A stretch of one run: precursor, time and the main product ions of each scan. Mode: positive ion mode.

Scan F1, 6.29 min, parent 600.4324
{81.026, 512},{115.110, 588},{117.086, 244},{173.152, 384},{174.150, 121},
{175.132, 193},{185.133, 1000},{214.156, 618},{231.195, 289},{243.175, 263},
{301.219, 130},{371.228, 104},{429.275, 108},{487.316, 166}

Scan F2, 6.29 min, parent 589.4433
{115.108, 368},{116.111, 120},{117.088, 1000},{173.119, 86},{173.150, 529},
{174.154, 96},{175.130, 632},{176.133, 193},{231.197, 120},{233.171, 276},
{234.180, 133},{558.014, 94},{586.859, 96},{587.274, 86}

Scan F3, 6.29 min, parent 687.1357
{99.076, 25},{117.087, 49},{137.102, 45},{175.129, 57},{186.120, 29},
{233.169, 55},{302.206, 36},{337.102, 28},{389.249, 25},{447.291, 34},
{503.320, 33},{679.461, 60},{685.436, 163},{687.136, 1000}

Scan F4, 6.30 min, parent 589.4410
{115.072, 180},{115.108, 447},{117.088, 1000},{173.147, 498},{174.148, 167},
{175.132, 812},{233.173, 441},{251.126, 110},{291.211, 144},{310.315, 172},
{405.349, 123},{407.303, 108},{586.047, 239},{589.433, 127}

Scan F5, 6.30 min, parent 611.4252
{108.077, 13},{121.093, 14},{149.093, 15},{159.140, 25},{185.139, 26},
{217.107, 15},{301.226, 22},{367.201, 16},{427.301, 15},{569.136, 16},
{600.936, 15},{608.379, 14},{609.508, 41},{611.424, 1000}

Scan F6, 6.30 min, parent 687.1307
{99.074, 39},{117.085, 70},{157.119, 32},{175.131, 58},{186.119, 33},
{247.825, 46},{380.749, 26},{447.286, 33},{467.314, 36},{495.334, 25},
{679.470, 38},{685.134, 28},{685.435, 182},{687.135, 1000}

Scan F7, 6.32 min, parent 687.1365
{101.092, 31},{117.085, 28},{166.127, 28},{175.130, 61},{186.125, 29},
{204.156, 36},{233.167, 29},{351.247, 32},{603.399, 28},{622.424, 30},
{679.443, 28},{685.440, 592},{685.516, 50},{687.134, 1000}

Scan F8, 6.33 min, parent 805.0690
{99.076, 348},{101.091, 301},{115.072, 395},{117.088, 846},{157.101, 353},
{175.131, 831},{186.122, 1000},{215.146, 490},{244.166, 460},{273.189, 543},
{331.230, 308},{389.249, 353},{447.290, 360},{563.384, 334}

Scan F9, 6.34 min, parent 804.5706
{117.087, 1000},{175.132, 793},{186.123, 898},{215.145, 732},{233.173, 721},
{244.164, 650},{273.188, 764},{302.209, 715},{447.294, 486},{505.335, 629},
{563.380, 580},{621.419, 496},{679.458, 453},{737.500, 479}

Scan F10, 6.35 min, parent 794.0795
{108.082, 414},{115.071, 341},{117.087, 686},{137.105, 326},{157.120, 255},
{166.126, 459},{175.130, 588},{195.150, 180},{204.153, 472},{233.174, 1000},
{262.195, 459},{291.218, 389},{367.273, 153},{425.309, 231}

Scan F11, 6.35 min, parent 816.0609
{117.085, 17},{175.133, 21},{215.146, 19},{273.189, 22},{447.296, 23},
{467.299, 24},{505.330, 22},{621.420, 19},{812.554, 36},{813.074, 57},
{813.588, 50},{814.064, 50},{814.553, 244},{816.062, 1000}

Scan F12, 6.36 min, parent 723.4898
{439.204, 88},{440.207, 46},{495.267, 169},{496.270, 48},{551.330, 268},
{552.327, 73},{607.391, 405},{608.397, 150},{609.398, 50},{663.453, 1000},
{664.456, 411},{665.458, 91},{685.433, 281},{686.439, 74}

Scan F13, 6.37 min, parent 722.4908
{383.148, 53},{439.201, 61},{495.268, 225},{496.273, 73},{551.329, 308},
{552.333, 112},{607.391, 414},{608.394, 169},{609.398, 47},{663.453, 1000},
{664.455, 530},{665.459, 121},{685.435, 215},{686.436, 53}

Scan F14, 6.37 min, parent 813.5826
{157.121, 425},{175.131, 530},{186.124, 364},{244.169, 348},{248.158, 279},
{302.211, 458},{331.732, 324},{505.335, 356},{563.375, 522},{670.949, 275},
{737.502, 340},{811.474, 283},{811.523, 943},{813.588, 1000}

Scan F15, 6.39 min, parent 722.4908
{383.139, 26},{439.203, 81},{495.266, 143},{496.269, 52},{551.331, 183},
{552.332, 85},{607.391, 333},{608.392, 122},{609.397, 36},{663.453, 1000},
{664.457, 477},{665.459, 90},{685.437, 146},{686.440, 56}

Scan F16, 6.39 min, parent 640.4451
{131.102, 26},{149.059, 27},{200.151, 26},{262.196, 49},{337.104, 62},
{338.248, 27},{392.046, 27},{411.356, 28},{447.284, 30},{551.500, 40},
{637.345, 29},{637.513, 32},{638.175, 27},{640.445, 1000}

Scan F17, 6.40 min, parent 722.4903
{383.143, 38},{439.206, 53},{495.266, 164},{496.270, 54},{551.328, 223},
{552.334, 98},{607.391, 329},{608.393, 116},{609.396, 37},{663.455, 1000},
{664.457, 542},{665.462, 94},{685.436, 163},{686.443, 46}

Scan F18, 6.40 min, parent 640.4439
{89.054, 45},{171.011, 33},{173.147, 45},{177.110, 34},{311.229, 31},
{325.201, 51},{337.102, 79},{411.387, 35},{467.820, 32},{606.901, 44},
{625.575, 42},{637.965, 83},{638.471, 42},{640.444, 1000}

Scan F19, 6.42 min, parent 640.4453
{81.025, 32},{214.149, 36},{231.188, 22},{243.178, 27},{272.197, 31},
{301.220, 27},{325.199, 48},{327.200, 33},{337.105, 60},{620.641, 19},
{637.661, 20},{637.963, 31},{638.482, 35},{640.445, 1000}

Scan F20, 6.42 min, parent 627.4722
{81.027, 211},{115.109, 286},{173.152, 328},{185.132, 372},{214.154, 176},
{231.193, 161},{243.177, 116},{261.206, 74},{272.700, 75},{427.304, 63},
{487.325, 99},{543.380, 80},{624.031, 1000},{625.037, 167}

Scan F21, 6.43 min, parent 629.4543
{81.025, 595},{115.107, 1000},{117.086, 487},{173.152, 814},{175.131, 256},
{185.133, 699},{214.153, 918},{231.195, 466},{233.175, 331},{243.178, 546},
{272.198, 708},{291.220, 209},{301.215, 161},{347.282, 237}

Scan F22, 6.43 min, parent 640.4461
{93.064, 19},{115.111, 34},{152.990, 14},{173.157, 20},{185.126, 17},
{214.153, 14},{243.184, 28},{272.196, 20},{423.370, 17},{603.445, 15},
{637.445, 14},{637.969, 28},{638.739, 23},{640.445, 1000}

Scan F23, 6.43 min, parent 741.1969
{167.053, 331},{225.041, 221},{239.095, 406},{281.050, 245},{299.062, 1000},
{300.063, 201},{301.060, 241},{355.069, 225},{359.027, 572},{360.032, 263},
{361.026, 172},{429.087, 645},{430.082, 329},{503.109, 422}

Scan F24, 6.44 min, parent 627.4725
{81.026, 90},{115.109, 266},{117.089, 211},{173.150, 374},{175.130, 138},
{185.131, 219},{214.152, 343},{231.195, 201},{243.174, 157},{272.196, 249},
{369.266, 110},{429.287, 98},{624.037, 1000},{625.039, 266}

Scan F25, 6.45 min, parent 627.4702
{81.026, 269},{115.109, 334},{117.087, 387},{173.152, 688},{185.131, 296},
{193.770, 76},{214.154, 220},{231.193, 225},{243.177, 102},{369.280, 94},
{411.358, 76},{624.034, 1000},{625.020, 167},{625.497, 98}

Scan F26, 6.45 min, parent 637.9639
{115.105, 242},{117.093, 250},{157.115, 220},{166.128, 212},{185.138, 424},
{270.216, 250},{301.223, 447},{325.198, 333},{326.199, 227},{337.105, 871},
{561.327, 220},{635.431, 583},{635.462, 568},{637.968, 1000}

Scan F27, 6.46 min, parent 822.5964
{87.042, 249},{99.076, 422},{117.087, 619},{137.105, 464},{159.135, 256},
{175.132, 1000},{204.153, 298},{233.175, 387},{262.201, 301},{291.211, 270},
{291.719, 270},{819.569, 263},{820.565, 298},{820.901, 315}

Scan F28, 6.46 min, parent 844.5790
{117.086, 80},{147.113, 61},{217.107, 55},{219.079, 57},{226.165, 60},
{293.217, 52},{740.665, 64},{748.310, 58},{841.537, 416},{841.929, 95},
{842.236, 107},{842.281, 84},{842.542, 206},{844.576, 1000}

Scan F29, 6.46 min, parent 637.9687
{122.092, 354},{166.130, 451},{196.970, 354},{197.079, 415},{200.993, 354},
{325.094, 415},{325.199, 463},{326.202, 829},{337.106, 817},{635.426, 1000},
{635.511, 610},{636.416, 866},{636.452, 780},{637.967, 573}

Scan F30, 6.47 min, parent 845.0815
{157.122, 58},{175.136, 37},{337.103, 50},{621.416, 36},{682.636, 59},
{737.503, 44},{841.551, 299},{841.905, 86},{842.063, 38},{842.113, 82},
{842.264, 60},{842.563, 131},{843.576, 496},{845.083, 1000}

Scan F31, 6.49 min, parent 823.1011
{87.039, 311},{99.078, 402},{101.092, 333},{108.082, 797},{117.087, 793},
{137.104, 436},{166.126, 323},{175.133, 1000},{195.146, 343},{204.154, 249},
{233.174, 717},{262.195, 496},{291.216, 500},{349.260, 277}

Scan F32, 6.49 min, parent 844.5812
{117.088, 29},{214.135, 24},{233.173, 25},{302.209, 28},{365.143, 26},
{499.345, 44},{621.418, 27},{679.470, 29},{841.545, 233},{842.099, 64},
{842.254, 35},{842.522, 45},{842.572, 108},{844.579, 1000}

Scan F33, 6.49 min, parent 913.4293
{175.128, 153},{211.024, 135},{294.209, 131},{337.111, 196},{339.186, 140},
{436.249, 157},{455.244, 153},{505.331, 131},{645.427, 162},{833.892, 144},
{860.923, 153},{910.133, 148},{911.450, 153},{913.427, 1000}

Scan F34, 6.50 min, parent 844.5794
{99.075, 20},{117.086, 32},{157.119, 16},{186.127, 18},{389.252, 22},
{429.287, 16},{447.285, 19},{841.538, 86},{841.915, 23},{842.099, 52},
{842.551, 60},{842.610, 67},{843.072, 33},{844.580, 1000}

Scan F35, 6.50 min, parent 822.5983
{99.075, 332},{101.092, 276},{108.082, 404},{115.072, 403},{117.087, 799},
{137.104, 490},{157.120, 364},{166.126, 274},{175.130, 1000},{204.154, 270},
{233.173, 854},{262.196, 342},{291.214, 304},{367.270, 246}

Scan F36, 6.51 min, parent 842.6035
{81.030, 417},{99.071, 512},{117.087, 386},{175.132, 1000},{233.176, 512},
{273.184, 370},{360.247, 433},{365.148, 410},{398.282, 473},{499.340, 401},
{505.346, 410},{679.461, 378},{834.092, 449},{842.601, 992}

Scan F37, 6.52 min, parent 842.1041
{101.091, 368},{117.089, 576},{186.120, 768},{244.164, 448},{337.111, 384},
{389.257, 384},{445.273, 384},{505.327, 568},{563.374, 696},{564.396, 376},
{621.426, 904},{679.456, 536},{837.544, 416},{842.113, 1000}

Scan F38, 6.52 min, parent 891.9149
{134.064, 97},{186.120, 232},{283.264, 113},{300.064, 103},{320.673, 100},
{427.807, 113},{646.421, 106},{782.560, 97},{830.114, 103},{888.580, 238},
{888.931, 183},{889.453, 103},{889.919, 251},{891.914, 1000}

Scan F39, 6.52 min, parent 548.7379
{87.037, 233},{99.075, 130},{108.082, 781},{115.074, 199},{117.086, 1000},
{137.100, 219},{166.126, 291},{175.137, 199},{191.128, 121},{204.151, 124},
{233.173, 158},{337.105, 112},{338.105, 190},{425.306, 118}

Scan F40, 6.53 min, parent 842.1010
{117.087, 368},{157.119, 312},{175.132, 261},{186.123, 231},{215.146, 451},
{233.173, 178},{302.206, 240},{447.290, 243},{505.346, 187},{544.418, 199},
{621.422, 231},{679.460, 214},{840.145, 318},{842.105, 1000}

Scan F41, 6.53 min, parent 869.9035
{101.099, 59},{133.084, 82},{175.133, 102},{251.130, 71},{331.737, 59},
{383.206, 64},{525.353, 84},{827.511, 68},{844.596, 84},{865.616, 68},
{866.928, 99},{867.436, 155},{867.920, 203},{869.894, 1000}

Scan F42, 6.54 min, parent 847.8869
{843.582, 32},{844.075, 91},{844.580, 1000},{845.081, 914},{845.583, 446},
{846.084, 168},{847.887, 86}

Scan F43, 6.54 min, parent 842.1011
{117.089, 264},{157.119, 176},{175.133, 234},{215.140, 172},{233.174, 196},
{244.165, 198},{302.214, 165},{389.248, 189},{505.348, 214},{563.382, 258},
{679.470, 189},{834.579, 227},{839.641, 190},{842.103, 1000}

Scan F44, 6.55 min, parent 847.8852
{843.579, 37},{844.076, 79},{844.580, 1000},{845.081, 926},{845.585, 482},
{846.085, 192},{847.887, 73}

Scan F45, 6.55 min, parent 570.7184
{175.089, 80},{181.096, 80},{186.115, 71},{202.027, 86},{213.786, 113},
{261.151, 91},{291.155, 91},{300.167, 75},{309.251, 73},{387.222, 98},
{416.233, 106},{495.119, 93},{568.311, 75},{570.716, 1000}

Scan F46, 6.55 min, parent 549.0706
{99.077, 390},{100.078, 277},{108.083, 616},{117.088, 881},{137.106, 893},
{157.117, 305},{166.123, 328},{175.129, 1000},{233.171, 813},{291.217, 412},
{298.348, 333},{337.106, 441},{431.254, 396},{529.227, 271}

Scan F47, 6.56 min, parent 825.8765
{99.077, 326},{108.081, 584},{115.072, 301},{117.088, 650},{137.104, 576},
{166.127, 389},{175.131, 950},{195.147, 310},{204.152, 337},{233.173, 1000},
{262.197, 432},{291.218, 414},{822.563, 324},{825.874, 479}

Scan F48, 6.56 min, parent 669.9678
{108.081, 173},{117.087, 184},{166.129, 99},{175.133, 139},{195.804, 112},
{196.134, 118},{217.105, 78},{325.178, 110},{474.393, 85},{618.847, 89},
{664.199, 85},{666.433, 169},{667.458, 108},{669.969, 1000}

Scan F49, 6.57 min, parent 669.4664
{101.092, 63},{108.080, 46},{117.087, 87},{137.105, 37},{175.132, 65},
{215.146, 43},{233.173, 44},{337.095, 33},{365.133, 37},{499.291, 34},
{666.443, 96},{667.449, 80},{667.486, 50},{669.465, 1000}

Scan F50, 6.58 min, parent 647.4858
{99.075, 38},{115.107, 115},{117.087, 260},{159.136, 33},{173.154, 83},
{175.131, 156},{233.171, 48},{261.189, 38},{291.210, 27},{292.217, 30},
{337.106, 1000},{338.107, 188},{644.417, 39},{645.493, 30}

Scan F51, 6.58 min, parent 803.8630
{99.077, 224},{101.091, 141},{117.088, 456},{133.082, 88},{137.104, 207},
{163.080, 69},{175.130, 399},{233.171, 75},{273.193, 71},{291.215, 146},
{331.227, 76},{800.525, 82},{801.891, 144},{803.862, 1000}

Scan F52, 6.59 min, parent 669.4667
{81.025, 29},{186.123, 41},{214.153, 34},{231.195, 29},{233.178, 52},
{272.201, 37},{325.198, 43},{365.137, 55},{666.439, 90},{666.988, 69},
{667.441, 80},{667.495, 52},{667.650, 31},{669.466, 1000}

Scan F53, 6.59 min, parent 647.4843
{115.069, 41},{115.110, 138},{117.088, 339},{173.154, 135},{175.133, 256},
{231.197, 39},{233.172, 55},{337.104, 1000},{338.107, 130},{365.134, 37},
{460.077, 37},{644.449, 41},{644.492, 49},{645.516, 50}

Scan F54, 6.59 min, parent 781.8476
{89.055, 70},{133.084, 52},{207.104, 77},{349.256, 80},{409.271, 54},
{503.307, 60},{504.403, 55},{612.071, 54},{778.873, 110},{779.350, 73},
{779.397, 55},{779.477, 64},{779.859, 158},{781.846, 1000}

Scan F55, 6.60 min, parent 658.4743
{81.025, 390},{115.107, 932},{117.087, 651},{173.151, 1000},{174.154, 267},
{175.131, 362},{185.131, 510},{214.153, 973},{231.194, 261},{233.177, 428},
{243.175, 460},{272.197, 433},{272.699, 232},{551.327, 172}

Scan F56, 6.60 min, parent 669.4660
{87.039, 21},{108.082, 25},{117.086, 33},{175.131, 30},{214.155, 35},
{243.171, 21},{311.295, 23},{325.195, 25},{365.125, 20},{666.443, 48},
{666.562, 20},{666.980, 32},{667.489, 37},{669.464, 1000}

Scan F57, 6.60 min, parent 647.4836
{99.077, 50},{101.086, 44},{115.107, 153},{117.087, 187},{173.151, 57},
{175.132, 98},{176.139, 26},{233.176, 137},{273.847, 24},{291.212, 32},
{337.105, 1000},{349.254, 63},{644.464, 49},{644.583, 28}

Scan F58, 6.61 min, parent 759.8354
{119.048, 89},{147.045, 93},{160.978, 72},{175.099, 95},{177.111, 79},
{217.020, 62},{337.105, 172},{413.372, 87},{445.229, 68},{525.860, 85},
{756.533, 64},{757.363, 124},{758.028, 66},{759.831, 1000}

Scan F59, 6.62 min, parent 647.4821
{77.054, 38},{99.076, 32},{101.090, 44},{115.072, 79},{115.107, 190},
{117.089, 232},{173.151, 194},{175.130, 182},{231.196, 49},{233.174, 151},
{291.221, 79},{337.105, 1000},{338.108, 136},{644.451, 36}

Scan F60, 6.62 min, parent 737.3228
{89.053, 134},{147.044, 100},{177.108, 58},{365.153, 63},{383.259, 56},
{421.231, 63},{433.288, 102},{504.152, 54},{507.419, 80},{623.382, 53},
{679.444, 115},{688.885, 63},{692.878, 90},{737.328, 1000}

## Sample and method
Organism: Homo sapiens
MS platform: maXis
Material: skin
Clinical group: healthy
Project: DrugMetabolism
Tags: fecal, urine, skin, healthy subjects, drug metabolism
